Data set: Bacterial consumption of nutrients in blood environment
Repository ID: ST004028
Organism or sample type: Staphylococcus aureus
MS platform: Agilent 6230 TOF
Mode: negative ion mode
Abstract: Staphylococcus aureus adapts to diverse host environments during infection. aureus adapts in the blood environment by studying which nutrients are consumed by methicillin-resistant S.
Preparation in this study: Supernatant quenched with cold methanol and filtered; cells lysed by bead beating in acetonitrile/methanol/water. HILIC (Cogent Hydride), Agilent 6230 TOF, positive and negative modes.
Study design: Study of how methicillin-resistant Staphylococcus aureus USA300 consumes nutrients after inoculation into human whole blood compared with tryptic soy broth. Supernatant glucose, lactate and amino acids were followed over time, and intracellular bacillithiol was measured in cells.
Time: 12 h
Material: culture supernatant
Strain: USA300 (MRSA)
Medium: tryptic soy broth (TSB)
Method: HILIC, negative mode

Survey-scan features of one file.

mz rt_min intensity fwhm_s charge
232.119 4.89 4.4e4 8 -
279.144 4.89 4.1e4 5 -
451.233 4.89 4.0e4 20 1
243.163 4.89 3.7e4 5 -
269.109 4.89 3.7e4 21 -
301.106 4.89 3.5e4 5 -
456.231 4.89 3.5e4 6 -
440.193 4.89 3.4e4 8 -
270.095 4.89 2.9e4 7 -
216.084 4.89 2.6e4 10 -
331.198 4.89 2.0e4 7 -
317.091 4.89 1.8e4 19 -
418.137 4.89 1.1e4 5 -
278.092 4.89 1.0e4 9 -
512.244 4.89 1.0e4 8 -
803.433 4.89 9.2e3 19 -
568.311 4.89 9.0e3 22 -
640.318 4.89 9.0e3 9 -
589.324 4.89 8.0e3 7 -
434.163 4.89 7.9e3 5 -
398.173 4.90 3.6e4 5 -
781.517 4.90 1.9e4 5 -
542.292 4.90 1.4e4 9 -
1021.614 4.90 7.1e3 8 -
503.283 4.92 3.5e4 5 1
356.069 4.92 2.0e4 5 -
320.096 4.92 1.9e4 5 -
316.043 4.92 1.6e4 4 -
628.310 4.92 1.0e4 11 -
510.243 4.92 8.3e3 8 -
579.320 4.94 3.8e4 14 -
586.280 4.94 3.2e4 6 -
431.193 4.94 3.1e4 7 -
718.412 4.94 2.3e4 15 -
613.309 4.94 2.1e4 17 -
592.304 4.94 1.8e4 12 -
585.280 4.94 1.8e4 9 -
653.343 4.94 1.1e4 6 -
484.225 4.94 1.1e4 8 -
507.249 4.95 4.1e4 12 1
430.232 4.95 4.0e4 14 -
443.249 4.95 4.0e4 14 -
424.126 4.95 3.7e4 7 -
572.289 4.95 3.1e4 8 -
519.260 4.95 2.5e4 20 -
671.394 4.95 2.5e4 19 -
547.298 4.95 2.3e4 21 -
469.225 4.95 2.1e4 6 -
548.294 4.95 2.0e4 14 -
685.385 4.95 1.8e4 21 -
696.426 4.95 1.7e4 14 -
661.379 4.95 1.6e4 13 -
615.390 4.95 1.6e4 4 -
588.340 4.95 1.6e4 9 -
782.415 4.95 1.4e4 6 -
606.304 4.95 1.4e4 9 -
625.297 4.95 1.3e4 7 -
623.324 4.95 1.2e4 10 -
537.230 4.95 1.2e4 14 -
636.321 4.95 1.2e4 16 -
603.360 4.95 1.2e4 11 -
703.392 4.95 1.1e4 7 -
614.305 4.95 1.1e4 18 -
689.375 4.95 1.0e4 8 -
675.362 4.95 9.7e3 9 -
652.331 4.95 9.3e3 8 -
692.365 4.95 9.0e3 5 -
776.453 4.97 4.3e4 6 1
735.392 4.97 3.9e4 7 1
574.344 4.97 3.0e4 12 -
493.234 4.97 2.4e4 54 -
719.421 4.97 2.4e4 5 -
622.310 4.97 2.3e4 5 -
610.296 4.97 2.0e4 18 -
332.136 4.97 1.9e4 6 -
502.247 4.97 1.8e4 15 -
534.287 4.97 1.8e4 16 -
436.210 4.97 1.2e4 7 -
705.381 4.97 1.1e4 10 -
559.281 4.97 9.8e3 10 -
611.288 4.97 9.6e3 7 -
707.365 4.97 7.8e3 7 -
750.371 4.99 3.9e4 4 1
370.150 4.99 3.6e4 8 -
479.238 4.99 2.7e4 12 -
538.356 4.99 2.3e4 6 -
341.131 4.99 1.8e4 12 -
461.084 4.99 1.7e4 5 -
228.142 4.99 1.6e4 14 -
754.333 4.99 1.3e4 5 -
371.162 4.99 1.2e4 10 -
230.011 5.00 3.8e4 8 -
382.179 5.00 2.7e4 7 -
130.086 5.00 2.5e4 9 -
166.062 5.00 2.0e4 6 -
655.177 5.00 1.8e4 8 -
372.145 5.00 1.7e4 9 -
703.206 5.00 1.4e4 5 -
670.163 5.00 1.3e4 5 -
729.274 5.00 1.2e4 5 -
270.143 5.02 3.2e4 6 -
621.197 5.02 3.1e4 8 -
427.188 5.02 3.0e4 11 -
313.094 5.02 3.0e4 7 -
430.175 5.02 2.3e4 5 -
539.141 5.02 2.1e4 15 -
541.141 5.02 2.0e4 13 -
626.295 5.02 1.9e4 19 -
381.174 5.02 1.9e4 6 -
351.178 5.02 1.6e4 7 -
306.114 5.02 1.5e4 4 -
176.090 5.02 1.3e4 9 -
274.105 5.02 1.2e4 6 -
614.387 5.02 9.5e3 12 -
667.378 5.02 9.3e3 4 -
308.110 5.04 4.6e4 14 -
346.074 5.04 4.2e4 5 -
355.138 5.04 4.0e4 15 -
173.011 5.04 3.5e4 6 -
137.034 5.04 3.5e4 6 -
310.100 5.04 2.9e4 13 -
395.180 5.04 2.2e4 7 -
511.238 5.04 2.1e4 21 -
183.040 5.04 1.9e4 6 -
291.117 5.04 1.8e4 5 -
348.071 5.04 1.7e4 9 -
250.102 5.04 1.6e4 6 -
296.107 5.04 1.4e4 17 -
200.029 5.04 1.4e4 5 -
439.286 5.04 1.3e4 6 -
628.297 5.04 1.3e4 7 -
612.287 5.04 1.2e4 7 -
540.256 5.04 1.2e4 5 -
320.142 5.04 1.2e4 9 -
219.079 5.04 1.1e4 8 -
175.008 5.04 1.1e4 4 -
765.345 5.04 1.0e4 6 -
503.233 5.04 8.4e3 5 -
505.229 5.05 3.9e4 8 -
440.199 5.05 3.7e4 8 -
538.263 5.05 3.7e4 12 -
491.240 5.05 3.4e4 12 -
572.301 5.05 3.2e4 6 -
467.217 5.05 2.9e4 8 1
202.071 5.05 2.6e4 6 -
345.126 5.05 2.4e4 8 -
613.373 5.05 2.3e4 6 -
251.106 5.05 2.2e4 17 -
194.048 5.05 2.2e4 6 -
410.110 5.05 2.2e4 5 -
184.020 5.05 1.8e4 7 -
174.076 5.05 1.8e4 11 -
496.309 5.05 1.6e4 20 -
176.055 5.05 1.3e4 8 -
595.377 5.05 1.3e4 6 -
608.294 5.05 1.2e4 11 -
215.136 5.05 1.1e4 5 -
692.379 5.05 1.1e4 7 -
494.237 5.05 1.1e4 15 -
495.208 5.07 4.1e4 7 -
439.198 5.07 3.9e4 6 -
497.219 5.07 3.8e4 11 -
331.112 5.07 3.6e4 8 -
361.152 5.07 3.5e4 4 -
255.091 5.07 3.4e4 4 -
790.294 5.07 3.3e4 5 1
558.306 5.07 3.2e4 11 -
617.378 5.07 3.2e4 19 1
407.182 5.07 3.1e4 7 -
280.106 5.07 2.3e4 11 -
623.338 5.07 2.3e4 5 -
594.274 5.07 2.1e4 6 -
246.025 5.07 2.1e4 9 -
88.040 5.07 2.0e4 9 -
506.250 5.07 1.9e4 21 -
526.317 5.07 1.7e4 7 -
705.228 5.07 1.7e4 6 -
719.376 5.07 1.6e4 6 -
500.283 5.07 1.5e4 7 -
522.248 5.07 1.4e4 4 -
689.364 5.07 1.4e4 7 -
651.338 5.07 1.3e4 7 -
624.302 5.07 1.3e4 9 -
752.391 5.07 1.2e4 6 -
707.354 5.07 1.2e4 7 -
609.312 5.07 1.1e4 4 -
687.351 5.07 1.0e4 10 -
806.408 5.07 8.5e3 4 -
392.113 5.09 4.2e4 8 -
331.183 5.09 3.7e4 6 -
530.279 5.09 3.0e4 9 -
518.311 5.09 3.0e4 8 -
417.209 5.09 2.4e4 5 -
486.262 5.09 2.2e4 4 -
574.281 5.09 2.2e4 4 -
675.317 5.09 1.4e4 5 -
631.351 5.09 1.3e4 8 -
637.328 5.09 1.0e4 6 -
102.055 5.09 7.5e3 7 -
562.294 5.10 4.0e4 6 -
